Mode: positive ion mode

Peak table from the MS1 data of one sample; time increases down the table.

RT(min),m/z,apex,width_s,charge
10.63,278.891,1.4e4,5,-
10.63,186.956,1.4e4,6,-
10.63,238.943,1.2e4,3,-
10.63,61.008,1.0e4,9,-
10.63,176.952,8.2e3,1,-
10.63,237.866,7.8e3,2,-
10.63,127.966,7.5e3,3,-
10.63,117.958,6.9e3,5,-
10.63,204.888,5.5e3,4,-
10.63,69.995,5.3e3,5,-
10.64,172.956,5.0e4,3,-
10.64,225.911,3.3e4,3,1
10.64,131.929,3.0e4,3,-
10.64,241.884,2.7e4,3,-
10.64,111.983,1.9e4,18,-
10.64,197.915,1.1e4,3,-
10.64,101.951,6.9e3,8,-
10.64,266.935,6.7e3,2,-
10.64,201.975,5.8e3,3,-
10.64,296.857,5.2e3,2,-
10.64,136.463,5.1e3,8,-
10.64,142.976,5.4e4,8,-
10.64,89.507,4.2e4,20,-
10.64,184.002,2.1e4,9,-
10.64,125.082,1.6e4,7,-
10.64,68.994,1.3e4,19,-
10.64,272.933,9.4e3,2,-
10.64,156.985,9.0e3,5,-
10.64,149.082,7.4e3,123,-
10.64,154.004,5.5e3,16,-
10.64,262.915,5.3e3,6,-
10.66,118.064,1.4e4,10,-
10.67,82.014,9.1e3,15,-
10.67,149.956,8.8e3,8,-
10.67,156.041,7.6e3,12,-
10.67,73.532,5.7e3,9,-
10.68,169.977,3.3e4,26,-
10.68,189.961,5.6e3,7,-
10.68,271.916,2.5e4,38,-
10.68,288.920,1.1e4,7,-
10.68,248.900,6.5e3,8,-
10.69,219.896,3.4e4,8,-
10.69,244.946,5.6e3,12,-
10.69,123.040,1.8e4,15,-
10.69,392.814,1.4e4,8,1
10.69,347.817,1.0e4,16,-
10.69,237.907,7.4e3,7,-
10.70,112.956,3.0e4,13,-
10.70,272.936,8.8e3,3,-
10.70,231.904,6.4e3,3,-
10.70,260.925,2.4e4,11,-
10.70,236.939,1.1e4,49,-
10.70,273.955,6.2e3,3,-
10.71,167.012,2.4e4,18,-
10.71,297.872,1.0e4,13,-
10.71,176.970,9.4e3,19,-
10.71,208.943,3.3e4,14,-
10.71,148.976,6.9e3,16,-
10.71,191.941,6.8e3,15,-
10.72,171.992,1.6e4,19,-
10.74,56.966,5.1e3,14,-
10.77,279.092,7.8e3,8,-
10.77,261.898,5.6e3,4,-
10.79,302.928,7.9e3,15,-
10.80,146.978,1.2e4,15,-
10.81,218.974,1.5e4,21,-
10.81,115.978,6.2e3,45,-
10.82,307.904,5.8e3,29,-
10.83,177.950,1.3e4,51,-
10.83,219.899,1.1e4,3,-
10.86,219.896,1.0e4,2,-
10.86,98.512,7.9e3,23,-
10.88,318.898,9.6e3,22,-
10.88,261.898,5.2e3,5,-
10.88,236.942,8.5e3,4,-
10.91,276.895,1.0e4,35,-
10.92,259.895,1.0e4,4,-
10.92,323.878,5.3e3,30,-
10.92,334.871,7.6e3,19,-
10.92,261.898,5.3e3,10,-
10.94,234.946,7.5e3,13,-
10.94,247.894,5.1e3,5,-
10.95,145.955,5.6e3,32,-
10.96,219.899,7.0e3,5,-
10.97,248.900,6.0e3,10,-
10.99,111.969,1.3e4,1,-
11.00,143.997,4.6e4,20,-
11.00,259.892,9.7e3,21,-
11.00,316.052,3.2e4,1,-
11.00,88.952,3.1e4,2,-
11.00,198.939,2.0e4,1,-
11.00,273.951,1.4e4,21,-
11.00,131.084,1.0e4,2,-
11.00,77.037,9.9e3,1,-
11.00,220.873,9.9e3,3,-
11.00,231.904,9.0e3,4,-
11.00,280.092,7.4e3,1,-
11.00,88.023,7.0e3,2,-
11.01,182.985,4.6e4,25,-
11.01,287.888,2.3e4,23,-
11.01,200.995,1.2e4,32,-
11.02,258.883,8.9e3,3,-
11.04,277.860,5.3e3,3,-
11.05,219.896,6.3e3,3,-
11.05,305.898,6.2e3,15,-
11.06,258.887,8.5e3,6,-
11.08,279.092,6.2e3,11,-
11.08,260.922,5.4e3,14,-
11.09,97.968,2.0e4,7,-
11.09,218.148,9.6e3,3,-
11.10,219.899,6.8e3,4,-
11.10,248.900,5.3e3,3,-
11.11,247.891,5.1e3,14,-
11.12,218.151,9.8e3,12,-
11.19,218.148,1.1e4,4,-
11.20,255.938,9.5e3,4,-
11.23,255.942,9.5e3,3,-
11.25,219.896,5.6e3,14,-
11.31,279.092,5.6e3,3,-
11.34,255.942,9.0e3,9,-
11.41,215.092,7.4e3,46,-
11.42,273.951,1.3e4,16,-
11.42,279.092,5.3e3,3,-
11.42,219.899,5.1e3,13,-
11.46,236.936,6.6e3,2,-
11.50,316.053,4.2e4,1,-
11.50,88.951,2.8e4,1,-
11.50,77.037,2.3e4,2,-
11.50,198.939,1.8e4,1,-
11.50,88.021,1.7e4,2,-
11.50,188.918,1.4e4,2,-
11.50,220.873,1.1e4,2,-
11.50,350.830,1.1e4,2,-
11.50,100.110,9.7e3,1,-
11.50,86.953,6.3e3,2,-
11.50,192.940,5.1e3,1,-
11.51,158.026,2.9e4,80,-
11.55,279.092,5.5e3,17,1
11.56,230.886,9.7e3,4,-
11.60,273.951,1.3e4,7,-
11.60,236.939,6.9e3,19,-
11.66,177.952,8.5e3,3,-
11.67,218.151,1.5e4,37,-
11.67,273.955,1.3e4,11,-
11.77,279.089,5.2e3,2,-
11.77,290.944,7.0e3,20,-
11.78,111.009,5.5e3,52,-
11.81,279.092,5.6e3,9,-
11.86,220.023,6.4e3,5,-
11.89,273.951,1.3e4,8,-
11.95,290.944,7.3e3,7,-
